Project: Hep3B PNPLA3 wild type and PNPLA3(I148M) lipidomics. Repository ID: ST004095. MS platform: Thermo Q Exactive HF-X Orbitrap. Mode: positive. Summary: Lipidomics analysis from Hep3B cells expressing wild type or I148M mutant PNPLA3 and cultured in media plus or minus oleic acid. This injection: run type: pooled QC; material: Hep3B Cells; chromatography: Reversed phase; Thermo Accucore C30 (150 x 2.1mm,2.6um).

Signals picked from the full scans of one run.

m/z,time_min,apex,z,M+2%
712.645,18.36,3.1e6,1,20
727.620,18.36,2.2e6,1,-
423.383,18.36,1.2e6,1,-
759.592,18.36,6.6e5,-,-
738.660,18.38,7.4e6,1,15
743.616,18.38,1.7e6,1,-
652.660,18.38,1.6e6,1,-
339.289,18.38,7.8e5,1,-
866.779,18.41,3.5e6,1,18
940.740,18.41,2.5e6,1,-
871.735,18.41,2.1e6,-,-
890.723,18.41,1.9e6,1,-
549.487,18.42,1.0e6,1,-
687.571,18.42,9.8e5,1,-
840.763,18.42,8.2e5,1,-
883.775,18.42,7.5e5,1,-
934.804,18.42,7.3e5,1,46
662.681,18.43,1.2e6,1,-
864.707,18.43,1.0e6,-,-
1445.942,18.43,9.6e5,1,50
369.351,18.45,2.7e6,1,-
916.738,18.45,1.7e6,1,-
1423.963,18.45,1.5e6,1,49
1491.005,18.45,1.4e6,1,-
760.692,18.45,7.4e5,-,-
966.754,18.47,5.7e6,1,27
971.710,18.47,1.2e6,1,-
993.769,18.47,8.8e5,1,-
1058.835,18.48,1.9e6,1,27
898.722,18.48,1.8e6,1,-
1402.974,18.49,1.3e6,1,35
865.709,18.49,1.1e6,-,-
819.646,18.49,9.8e5,1,-
805.686,18.49,9.0e5,1,-
964.795,18.49,8.6e5,1,-
844.679,18.49,8.4e5,-,-
605.549,18.49,8.2e5,1,-
831.701,18.49,7.7e5,-,-
835.620,18.49,5.6e5,1,-
840.707,18.51,6.6e6,1,29
814.691,18.51,5.4e6,-,-
903.661,18.51,1.5e6,1,-
887.689,18.51,1.5e6,1,-
1449.978,18.51,1.1e6,1,34
696.650,18.51,9.4e5,-,-
909.744,18.51,8.7e5,1,-
776.748,18.51,7.0e5,1,-
670.633,18.51,6.0e5,-,-
1467.005,18.53,7.8e6,1,-
940.796,18.53,3.4e6,1,-
865.767,18.53,3.4e6,-,-
914.780,18.53,2.0e6,1,-
1470.017,18.53,1.2e6,1,-
945.753,18.53,1.1e6,1,-
603.534,18.53,1.1e6,-,-
1471.957,18.53,6.1e5,1,76
876.802,18.53,6.0e5,1,-
383.330,18.54,2.3e6,-,-
1350.371,18.54,2.0e6,1,-
804.682,18.54,1.8e6,-,-
830.697,18.54,1.3e6,-,-
992.768,18.54,1.0e6,-,-
1428.990,18.56,1.7e6,1,40
367.336,18.56,8.0e5,1,-
785.606,18.56,6.8e5,-,-
769.631,18.57,2.2e6,1,20
892.794,18.59,6.1e6,1,24
918.811,18.59,6.1e6,1,30
897.751,18.59,2.8e6,1,-
923.767,18.59,2.6e6,1,18
945.822,18.59,1.5e6,1,23
575.503,18.59,1.3e6,-,-
913.723,18.59,7.0e5,1,-
857.759,18.59,6.9e5,1,-
884.779,18.59,6.5e5,-,-
939.739,18.59,6.3e5,-,-
658.647,18.60,1.1e6,1,-
680.703,18.60,8.1e5,1,-
862.749,18.62,1.8e6,1,-
836.733,18.62,1.6e6,1,-
1364.959,18.62,7.7e5,1,46
811.621,18.62,6.6e5,-,-
795.647,18.63,2.3e6,-,-
802.693,18.63,6.4e5,1,-
916.739,18.65,5.6e6,1,-
1390.975,18.65,5.2e6,1,41
872.712,18.65,3.2e6,1,-
921.694,18.65,1.2e6,1,-
678.675,18.66,6.3e6,1,12
660.665,18.66,4.5e6,1,13
700.658,18.66,2.6e6,1,-
846.696,18.66,2.1e6,1,18
1373.947,18.66,8.9e5,1,-
722.712,18.66,8.0e5,-,-
890.780,18.68,7.1e6,1,-
947.710,18.68,1.7e6,1,23
1455.005,18.68,1.5e6,1,40
890.725,18.68,9.6e5,-,-
902.818,18.68,7.2e5,-,-
1517.021,18.68,7.2e5,1,-
864.764,18.69,4.9e6,-,-
1421.941,18.69,1.3e6,1,-
963.684,18.69,7.0e5,1,-
369.351,18.72,3.5e6,1,-
916.795,18.72,2.8e6,1,-
796.650,18.72,1.4e6,1,-
966.812,18.72,9.8e5,-,-
757.630,18.72,7.9e5,-,-
685.555,18.72,6.6e5,1,-
1399.963,18.73,2.8e6,1,39
967.818,18.73,2.3e6,-,-
663.571,18.73,1.5e6,1,-
970.774,18.73,1.4e6,-,-
871.678,18.75,4.4e6,1,-
845.663,18.75,3.4e6,-,-
861.636,18.75,1.3e6,1,-
726.660,18.75,1.1e6,1,-
828.710,18.75,9.3e5,-,-
277.216,18.75,8.4e5,-,-
778.691,18.76,4.5e6,1,-
752.676,18.76,3.5e6,1,16
783.645,18.76,9.4e5,1,-
295.227,18.76,8.6e5,-,-
887.652,18.78,1.6e6,1,-
922.756,18.78,1.1e6,-,-
942.810,18.79,2.2e6,1,-
573.487,18.79,1.0e6,1,-
776.749,18.79,6.0e5,1,-
910.751,18.79,5.6e5,-,-
1425.978,18.81,5.1e6,1,37
1493.021,18.81,3.9e6,1,-
1447.957,18.81,1.9e6,1,62
948.767,18.81,9.2e5,-,-
802.765,18.81,7.8e5,1,-
904.796,18.81,5.9e5,1,-
909.749,18.81,5.8e5,-,-
954.790,18.82,1.6e6,1,52
790.760,18.82,1.4e6,1,-
1424.391,18.84,1.9e6,1,-
894.808,18.84,1.8e6,1,-
913.668,18.84,1.8e6,1,34
897.694,18.85,5.5e6,1,-
893.795,18.85,1.8e6,-,-
858.691,18.85,9.2e5,1,-
928.772,18.85,9.0e5,1,-
949.771,18.85,6.8e5,-,-
883.733,18.85,6.6e5,1,-
800.684,18.85,5.7e5,-,-
866.778,18.87,1.7e6,1,-
868.792,18.87,8.9e5,1,-
599.503,18.87,7.1e5,1,-
703.654,18.87,6.6e5,-,-
973.725,18.88,2.0e6,1,29
947.710,18.88,2.0e6,1,-
995.784,18.88,1.9e6,1,-
682.614,18.88,1.1e6,-,-
989.699,18.88,8.3e5,1,-
963.684,18.88,7.0e5,1,-
854.724,18.90,1.9e6,1,-
1404.989,18.90,1.3e6,1,42
809.662,18.90,8.4e5,1,-
488.482,18.90,6.0e5,-,-
923.710,18.91,2.5e6,1,20
1451.994,18.91,2.2e6,1,-
1473.972,18.91,1.4e6,1,60
994.785,18.91,1.3e6,-,-
964.796,18.91,1.2e6,1,-
939.683,18.91,8.8e5,1,32
938.781,18.91,7.6e5,1,-
974.783,18.91,5.7e5,1,-
804.710,18.93,3.6e6,1,-
994.842,18.93,1.0e6,1,40
968.823,18.94,1.5e6,1,28
1431.005,18.96,3.4e6,1,41
920.822,18.96,2.2e6,1,27
899.761,18.97,1.0e6,1,-
947.838,18.97,6.6e5,1,-
926.784,18.97,5.6e5,-,-
847.677,18.98,6.2e6,1,17
821.662,18.98,4.8e6,1,-
837.636,18.98,1.6e6,1,-
896.711,18.98,8.8e5,-,-
930.754,18.98,6.7e5,1,-
873.692,19.00,3.6e6,1,-
863.651,19.00,2.0e6,1,22
956.769,19.00,7.1e5,1,-
790.691,19.01,6.1e6,1,-
1495.036,19.01,4.2e6,1,-
890.671,19.01,1.0e6,1,-
367.336,19.03,1.7e6,1,-
993.832,19.03,1.1e6,-,-
992.827,19.03,9.8e5,-,-
1520.040,19.03,7.1e5,-,-
880.717,19.04,4.5e6,-,-
1457.021,19.04,2.8e6,1,54
882.726,19.04,1.2e6,-,-
709.621,19.04,5.7e5,-,-
848.733,19.06,4.2e6,-,-
787.622,19.06,4.1e6,1,23
1546.319,19.06,1.2e6,1,68
682.614,19.06,1.0e6,-,-
809.741,19.06,7.6e5,-,-
495.440,19.07,6.5e6,1,7
813.636,19.07,4.5e6,1,21
822.715,19.07,4.2e6,1,14
369.351,19.07,3.4e6,1,-
467.409,19.07,3.2e6,1,-
1541.363,19.07,1.8e6,1,66
949.724,19.07,1.5e6,1,-
1520.303,19.07,1.2e6,1,61
1423.960,19.07,1.0e6,1,-
760.522,19.07,7.8e5,-,-
772.935,19.07,7.6e5,-,-
786.223,19.07,7.6e5,-,-
279.231,19.07,7.5e5,-,-
297.242,19.07,6.7e5,-,-
799.272,19.07,6.7e5,-,-
965.698,19.07,6.3e5,-,-
493.425,19.09,5.2e6,1,-
549.487,19.09,4.7e6,1,-
745.629,19.09,3.1e6,1,-
854.723,19.09,2.6e6,1,-
1498.408,19.09,1.6e6,1,-
1567.378,19.09,1.5e6,1,80
1515.350,19.09,1.4e6,1,66
999.742,19.09,1.3e6,1,-
1021.798,19.09,1.0e6,-,-
1572.335,19.09,9.1e5,-,-
761.604,19.09,8.8e5,-,-
724.681,19.09,8.7e5,-,-
726.690,19.09,7.8e5,-,-
760.672,19.09,7.5e5,-,-
1489.334,19.09,7.3e5,1,-
797.701,19.09,6.9e5,-,-
408.368,19.09,6.4e5,-,-
483.408,19.09,5.7e5,-,-
339.289,19.09,5.6e5,-,-
918.811,19.10,7.2e6,1,-
523.473,19.10,3.0e6,-,-
520.508,19.10,2.9e6,1,-
1392.989,19.10,2.8e6,1,52
849.736,19.10,2.2e6,1,-
750.696,19.10,1.6e6,1,-
383.330,19.10,1.3e6,-,-
989.699,19.10,8.5e5,-,-
776.749,19.10,7.8e5,-,-
391.284,19.10,7.4e5,-,-
1366.974,19.10,5.8e5,1,-
905.836,19.10,5.6e5,-,-
892.796,19.12,3.7e6,1,-
973.726,19.12,1.8e6,1,-
778.763,19.12,1.5e6,1,-
512.415,19.12,1.2e6,-,-
911.709,19.12,5.6e5,-,-
906.754,19.13,5.5e6,1,32
804.779,19.13,5.1e6,1,19
419.315,19.13,1.3e6,-,-
1573.339,19.13,7.9e5,1,-
1483.035,19.13,5.7e5,-,-
547.472,19.15,5.1e6,1,-
1401.978,19.15,2.3e6,1,44
684.611,19.15,2.1e6,-,-
556.442,19.15,1.2e6,-,-
1046.816,19.15,7.1e5,-,-
703.540,19.15,5.8e5,-,-
835.678,19.15,5.6e5,-,-
839.652,19.16,3.5e6,1,23
874.749,19.16,3.0e6,-,-
761.587,19.16,1.0e6,-,-
946.836,19.16,1.0e6,-,-
802.764,19.16,9.6e5,-,-
944.823,19.16,8.5e5,-,-
861.772,19.16,8.3e5,-,-
520.444,19.16,7.6e5,-,-
1599.355,19.16,6.6e5,-,-
876.756,19.16,5.5e5,-,-
830.724,19.18,3.7e6,1,-
892.739,19.18,3.7e6,1,-
1449.972,19.18,2.8e6,1,-
518.493,19.18,1.5e6,-,-
882.756,19.18,1.1e6,1,-
1595.401,19.18,7.8e5,-,-
623.502,19.18,7.2e5,-,-
910.783,19.18,6.8e5,-,-
1484.038,19.18,6.5e5,-,-
760.689,19.18,5.6e5,-,-
551.500,19.18,5.5e5,-,-
873.693,19.19,6.5e6,1,-
1427.994,19.19,4.2e6,1,47
889.667,19.19,2.6e6,1,-
1644.418,19.19,6.7e5,1,-
688.631,19.19,6.1e5,-,-
716.551,19.19,6.0e5,-,-
811.917,19.19,5.6e5,-,-
899.709,19.21,7.5e6,1,19
847.678,19.21,3.2e6,1,-
915.683,19.21,3.1e6,1,-
932.770,19.21,2.2e6,1,-
875.752,19.21,1.7e6,-,-
600.468,19.21,1.2e6,-,-
384.325,19.21,1.1e6,-,-
865.663,19.21,9.0e5,1,-
863.650,19.21,8.0e5,1,-
1624.364,19.21,7.0e5,1,-
1598.352,19.21,6.9e5,-,-
952.790,19.21,6.0e5,-,-
1674.383,19.21,5.9e5,1,-
601.518,19.22,2.9e6,1,-
1593.396,19.22,8.9e5,1,-
1619.410,19.22,8.2e5,1,93
936.801,19.22,7.8e5,-,-
801.690,19.22,6.9e5,-,-
1669.428,19.22,6.4e5,1,98
1700.396,19.22,5.7e5,-,-
573.487,19.23,1.9e6,1,-
1475.987,19.23,1.7e6,-,-
1478.002,19.23,1.0e6,-,-
1696.445,19.23,8.9e5,-,-
411.362,19.23,8.2e5,-,-
1643.411,19.23,6.2e5,-,-
519.440,19.25,2.8e6,-,-
1454.009,19.26,4.0e6,1,45
754.691,19.26,2.6e6,-,-
724.681,19.26,1.6e6,-,-
725.687,19.26,1.6e6,-,-
394.352,19.26,8.2e5,-,-
679.634,19.26,6.7e5,-,-
703.626,19.28,5.5e6,-,-
936.742,19.28,3.5e6,1,-
671.503,19.28,1.9e6,-,-
1476.994,19.28,1.6e6,-,-
535.377,19.28,1.5e6,1,-
713.549,19.28,1.4e6,1,-
577.425,19.28,1.3e6,-,-
1655.390,19.28,1.2e6,1,60
399.252,19.28,1.1e6,-,-
1681.405,19.28,1.1e6,1,-
739.568,19.28,1.0e6,1,-
659.510,19.28,8.8e5,-,-
727.565,19.28,8.3e5,-,-
523.377,19.28,7.7e5,-,-
313.273,19.28,6.9e5,-,-
901.646,19.29,3.1e6,1,26
991.714,19.29,2.0e6,1,30
603.440,19.29,1.7e6,1,-
781.613,19.29,1.6e6,1,-
467.315,19.29,1.4e6,-,-
1250.136,19.29,1.3e6,1,43
1267.151,19.29,1.1e6,1,-
645.489,19.29,1.0e6,-,-
591.440,19.29,9.9e5,-,-
1708.426,19.29,8.7e5,-,-
441.299,19.29,8.5e5,-,-
1000.900,19.29,8.4e5,-,-
455.315,19.29,8.2e5,-,-
509.362,19.29,7.1e5,-,-
975.741,19.31,4.0e6,1,29
687.630,19.31,2.4e6,-,-
551.504,19.31,1.3e6,1,-
1026.813,19.31,8.8e5,-,-
452.394,19.31,8.6e5,-,-
383.330,19.31,6.4e5,-,-
949.725,19.32,3.9e6,1,-
1433.021,19.32,2.4e6,1,47
945.821,19.32,1.7e6,-,-
958.785,19.32,1.6e6,1,-
1572.428,19.32,1.5e6,1,-
965.699,19.32,1.4e6,1,-
1001.754,19.32,1.2e6,1,-
1407.005,19.32,6.9e5,1,-
952.741,19.32,6.4e5,-,-
856.739,19.34,6.9e6,1,-
1497.049,19.34,2.7e6,1,44
1023.816,19.34,2.0e6,1,-
866.779,19.34,1.2e6,-,-
1017.730,19.34,7.6e5,-,-
913.724,19.34,7.0e5,-,-
886.787,19.35,8.1e5,-,-
1566.412,19.35,8.0e5,-,-
760.674,19.35,7.3e5,-,-
1239.130,19.35,6.4e5,-,-
1671.439,19.35,6.0e5,-,-
424.363,19.35,5.7e5,-,-
811.678,19.37,3.6e6,1,35
865.667,19.37,2.6e6,1,-
900.765,19.37,1.8e6,1,-
827.651,19.37,9.6e5,1,-
604.538,19.37,7.7e5,-,-
969.886,19.37,6.2e5,-,-
1222.105,19.37,6.0e5,-,-
682.653,19.38,6.3e6,-,-
915.684,19.38,5.4e6,1,-
785.662,19.38,3.0e6,1,25
214.432,19.38,1.7e6,-,-
862.749,19.38,1.5e6,-,-
545.456,19.38,1.4e6,1,-
535.472,19.38,1.3e6,1,-
836.733,19.38,1.2e6,1,-
886.982,19.38,8.7e5,-,-
902.630,19.38,8.5e5,-,-
